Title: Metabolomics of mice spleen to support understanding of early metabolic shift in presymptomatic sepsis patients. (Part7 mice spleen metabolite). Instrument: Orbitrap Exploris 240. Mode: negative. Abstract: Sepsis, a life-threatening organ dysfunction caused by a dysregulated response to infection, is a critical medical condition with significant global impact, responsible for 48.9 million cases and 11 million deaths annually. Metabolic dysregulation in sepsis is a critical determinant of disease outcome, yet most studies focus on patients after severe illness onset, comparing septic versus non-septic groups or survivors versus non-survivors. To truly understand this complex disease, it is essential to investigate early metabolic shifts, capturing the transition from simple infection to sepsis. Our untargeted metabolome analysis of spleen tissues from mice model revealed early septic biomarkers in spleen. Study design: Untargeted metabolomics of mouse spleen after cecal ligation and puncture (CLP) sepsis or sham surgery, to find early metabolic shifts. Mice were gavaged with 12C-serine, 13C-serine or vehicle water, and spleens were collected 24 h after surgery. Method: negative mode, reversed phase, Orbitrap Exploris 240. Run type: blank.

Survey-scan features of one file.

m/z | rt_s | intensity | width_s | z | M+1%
292.883 | 504 | 2.8e4 | 11 | - | -
592.837 | 504 | 6.9e4 | 55 | - | -
498.785 | 504 | 4.7e4 | 84 | - | -
172.909 | 504 | 4.3e4 | 47 | - | -
474.781 | 504 | 4.2e4 | 34 | - | -
518.831 | 504 | 4.1e4 | 6 | - | -
437.221 | 504 | 4.0e4 | 3 | - | -
576.862 | 504 | 4.0e4 | 28 | - | -
324.908 | 504 | 4.0e4 | 81 | - | -
117.000 | 504 | 3.5e4 | 3 | - | -
256.921 | 504 | 3.5e4 | 14 | - | -
403.849 | 504 | 3.1e4 | 32 | - | -
318.872 | 504 | 2.9e4 | 5 | - | -
132.923 | 504 | 2.9e4 | 26 | - | -
402.851 | 504 | 2.8e4 | 7 | - | -
87.925 | 505 | 4.0e4 | 26 | - | -
284.878 | 505 | 3.7e4 | 7 | - | -
520.911 | 505 | 2.5e4 | 11 | - | -
480.774 | 505 | 2.4e4 | 9 | - | -
286.052 | 506 | 9.5e4 | 3 | - | -
201.867 | 506 | 4.8e4 | 7 | - | -
418.846 | 506 | 3.0e4 | 6 | - | -
187.889 | 506 | 3.8e4 | 26 | - | -
159.008 | 506 | 3.0e4 | 12 | - | -
271.874 | 506 | 3.0e4 | 32 | - | -
530.867 | 507 | 6.6e4 | 36 | - | -
586.818 | 507 | 5.6e4 | 37 | - | -
218.952 | 507 | 3.9e4 | 41 | - | -
89.941 | 507 | 3.6e4 | 19 | - | -
417.849 | 507 | 3.3e4 | 28 | - | -
466.795 | 507 | 3.1e4 | 9 | - | -
218.868 | 507 | 2.6e4 | 14 | - | -
619.767 | 507 | 5.1e4 | 24 | - | -
604.792 | 507 | 4.5e4 | 54 | - | -
327.906 | 507 | 4.1e4 | 6 | - | -
326.188 | 507 | 3.6e4 | 31 | - | -
451.808 | 507 | 3.5e4 | 24 | - | -
261.901 | 507 | 3.2e4 | 4 | - | -
157.863 | 507 | 3.2e4 | 7 | - | -
386.860 | 507 | 3.1e4 | 18 | - | -
290.890 | 507 | 2.9e4 | 9 | - | -
208.922 | 507 | 2.6e4 | 7 | - | -
299.234 | 508 | 9.3e4 | 3 | - | -
305.860 | 508 | 4.0e4 | 19 | - | -
223.951 | 508 | 3.5e4 | 28 | - | -
591.762 | 508 | 2.8e4 | 7 | - | -
405.849 | 508 | 2.6e4 | 6 | - | -
128.871 | 508 | 2.3e4 | 4 | - | -
610.810 | 509 | 5.5e4 | 47 | - | -
488.091 | 509 | 4.7e4 | 5 | - | -
171.947 | 509 | 4.3e4 | 15 | - | -
288.936 | 509 | 4.2e4 | 22 | - | -
221.842 | 509 | 4.0e4 | 27 | - | -
262.858 | 509 | 3.1e4 | 4 | - | -
387.287 | 509 | 5.5e4 | 3 | - | -
106.944 | 509 | 4.7e4 | 59 | - | -
257.920 | 509 | 4.4e4 | 7 | - | -
594.838 | 509 | 3.8e4 | 11 | - | -
182.902 | 509 | 3.4e4 | 36 | - | -
86.947 | 509 | 3.0e4 | 7 | - | -
265.877 | 509 | 2.3e4 | 4 | - | -
602.793 | 510 | 9.9e4 | 56 | - | -
247.902 | 510 | 8.6e4 | 47 | - | -
237.873 | 510 | 6.4e4 | 20 | - | -
327.831 | 510 | 4.8e4 | 30 | - | -
690.750 | 510 | 4.2e4 | 9 | - | -
146.884 | 510 | 3.3e4 | 19 | - | -
240.856 | 510 | 2.8e4 | 4 | - | -
407.879 | 510 | 2.8e4 | 7 | - | -
401.123 | 511 | 1.0e5 | 3 | - | -
242.887 | 511 | 7.5e4 | 48 | - | -
411.078 | 511 | 7.4e4 | 3 | - | -
657.749 | 511 | 4.2e4 | 26 | - | -
474.192 | 511 | 3.3e4 | 7 | - | -
221.954 | 511 | 3.3e4 | 17 | - | -
305.870 | 511 | 2.9e4 | 9 | - | -
344.864 | 511 | 2.8e4 | 9 | - | -
228.898 | 511 | 2.5e4 | 3 | - | -
388.889 | 511 | 2.4e4 | 9 | - | -
122.894 | 511 | 1.0e5 | 61 | - | -
615.040 | 511 | 6.3e4 | 3 | - | -
479.066 | 511 | 5.9e4 | 3 | - | -
669.750 | 511 | 4.8e4 | 44 | - | -
390.873 | 511 | 4.2e4 | 49 | - | -
156.895 | 511 | 3.3e4 | 20 | - | -
602.765 | 511 | 2.9e4 | 16 | - | -
173.876 | 511 | 2.9e4 | 8 | - | -
538.827 | 511 | 2.7e4 | 7 | - | -
233.890 | 511 | 2.6e4 | 16 | - | -
102.934 | 512 | 8.2e4 | 4 | - | -
295.882 | 512 | 4.3e4 | 64 | - | -
617.768 | 512 | 4.3e4 | 38 | - | -
251.938 | 512 | 4.1e4 | 45 | - | -
496.790 | 512 | 3.8e4 | 51 | - | -
343.893 | 512 | 3.7e4 | 16 | - | -
611.717 | 512 | 3.3e4 | 23 | - | -
214.880 | 512 | 3.1e4 | 7 | - | -
455.786 | 512 | 2.9e4 | 5 | - | -
121.923 | 513 | 4.4e4 | 34 | - | -
165.844 | 513 | 4.3e4 | 46 | - | -
178.904 | 513 | 4.2e4 | 38 | - | -
306.908 | 513 | 3.1e4 | 14 | - | -
89.005 | 513 | 2.7e4 | 7 | - | -
519.779 | 513 | 3.3e4 | 16 | - | -
481.793 | 513 | 3.3e4 | 12 | - | -
186.113 | 513 | 3.2e4 | 10 | - | -
179.903 | 513 | 2.9e4 | 10 | - | -
483.792 | 513 | 2.6e4 | 5 | - | -
223.901 | 514 | 9.3e4 | 4 | - | -
219.951 | 514 | 9.2e4 | 9 | - | -
382.131 | 514 | 8.0e4 | 4 | - | -
294.880 | 514 | 4.7e4 | 16 | - | -
579.059 | 514 | 3.6e4 | 6 | - | -
204.974 | 514 | 3.6e4 | 22 | - | -
186.934 | 514 | 3.1e4 | 11 | - | -
181.907 | 514 | 2.6e4 | 5 | - | -
117.000 | 514 | 2.4e4 | 5 | - | -
433.128 | 515 | 5.4e4 | 8 | - | -
647.047 | 515 | 4.1e4 | 7 | - | -
256.867 | 515 | 4.1e4 | 55 | - | -
309.153 | 515 | 3.7e4 | 11 | - | -
188.888 | 515 | 3.5e4 | 11 | - | -
149.004 | 515 | 3.5e4 | 19 | - | -
342.824 | 515 | 3.2e4 | 7 | - | -
141.936 | 515 | 3.1e4 | 3 | - | -
443.084 | 515 | 4.9e4 | 7 | - | -
690.751 | 515 | 3.5e4 | 4 | - | -
321.872 | 515 | 3.2e4 | 10 | - | -
176.949 | 515 | 2.9e4 | 7 | - | -
384.875 | 515 | 2.7e4 | 9 | - | -
130.939 | 515 | 2.5e4 | 9 | - | -
330.827 | 515 | 2.3e4 | 7 | - | -
228.908 | 516 | 6.7e4 | 42 | - | -
171.886 | 516 | 4.2e4 | 45 | - | -
550.799 | 516 | 3.0e4 | 17 | - | -
518.832 | 516 | 2.6e4 | 7 | - | -
493.818 | 516 | 2.4e4 | 7 | - | -
233.155 | 517 | 8.2e4 | 3 | - | -
136.902 | 517 | 6.1e4 | 41 | - | -
339.807 | 517 | 5.9e4 | 46 | - | -
93.909 | 517 | 4.7e4 | 62 | - | -
511.071 | 517 | 3.7e4 | 7 | - | -
159.887 | 517 | 3.6e4 | 5 | - | -
147.942 | 517 | 3.3e4 | 26 | - | -
394.818 | 517 | 3.3e4 | 18 | - | -
397.139 | 517 | 2.8e4 | 10 | - | -
102.934 | 517 | 8.1e4 | 4 | - | -
446.906 | 517 | 5.8e4 | 51 | - | -
235.934 | 517 | 3.4e4 | 9 | - | -
538.801 | 517 | 3.3e4 | 14 | - | -
260.902 | 517 | 2.8e4 | 28 | - | -
464.879 | 517 | 2.5e4 | 7 | - | -
223.901 | 518 | 9.2e4 | 3 | - | -
165.933 | 518 | 4.8e4 | 64 | - | -
136.984 | 518 | 3.9e4 | 48 | - | -
320.834 | 518 | 3.3e4 | 23 | - | -
616.768 | 518 | 3.3e4 | 6 | - | -
522.776 | 518 | 3.2e4 | 13 | - | -
165.894 | 518 | 3.2e4 | 29 | - | -
265.877 | 518 | 2.6e4 | 6 | - | -
598.779 | 518 | 2.6e4 | 10 | - | -
262.858 | 518 | 2.5e4 | 7 | - | -
462.805 | 519 | 9.3e4 | 118 | - | -
219.950 | 519 | 8.8e4 | 5 | - | -
349.903 | 519 | 4.7e4 | 27 | - | -
290.890 | 519 | 4.4e4 | 17 | - | -
126.874 | 519 | 4.2e4 | 50 | - | -
582.881 | 519 | 3.6e4 | 13 | - | -
314.848 | 519 | 2.5e4 | 5 | - | -
224.909 | 519 | 4.3e4 | 61 | - | -
227.901 | 519 | 3.9e4 | 51 | - | -
544.819 | 519 | 3.7e4 | 14 | - | -
468.816 | 519 | 3.6e4 | 6 | - | -
539.825 | 519 | 3.3e4 | 7 | - | -
256.921 | 519 | 3.3e4 | 5 | - | -
188.888 | 519 | 3.2e4 | 9 | - | -
187.873 | 519 | 3.2e4 | 9 | - | -
454.134 | 519 | 2.7e4 | 6 | - | -
418.846 | 519 | 2.5e4 | 5 | - | -
288.937 | 520 | 4.1e4 | 12 | - | -
121.923 | 520 | 3.9e4 | 10 | - | -
187.889 | 520 | 3.5e4 | 22 | - | -
744.784 | 520 | 3.4e4 | 15 | - | -
141.868 | 520 | 3.2e4 | 12 | - | -
860.677 | 520 | 3.2e4 | 8 | - | -
402.851 | 520 | 3.1e4 | 10 | - | -
119.033 | 520 | 2.8e4 | 18 | - | -
667.705 | 520 | 2.4e4 | 7 | - | -
589.761 | 521 | 6.8e4 | 14 | - | -
333.865 | 521 | 3.0e4 | 10 | - | -
89.005 | 521 | 2.6e4 | 11 | - | -
147.935 | 521 | 2.6e4 | 7 | - | -
226.900 | 521 | 9.4e4 | 50 | - | -
302.912 | 521 | 7.2e4 | 5 | - | -
237.931 | 521 | 6.1e4 | 66 | - | -
269.877 | 521 | 5.8e4 | 59 | - | -
283.856 | 521 | 5.7e4 | 11 | - | -
184.856 | 521 | 5.3e4 | 57 | - | -
327.906 | 521 | 3.5e4 | 16 | - | -
474.193 | 521 | 3.3e4 | 5 | - | -
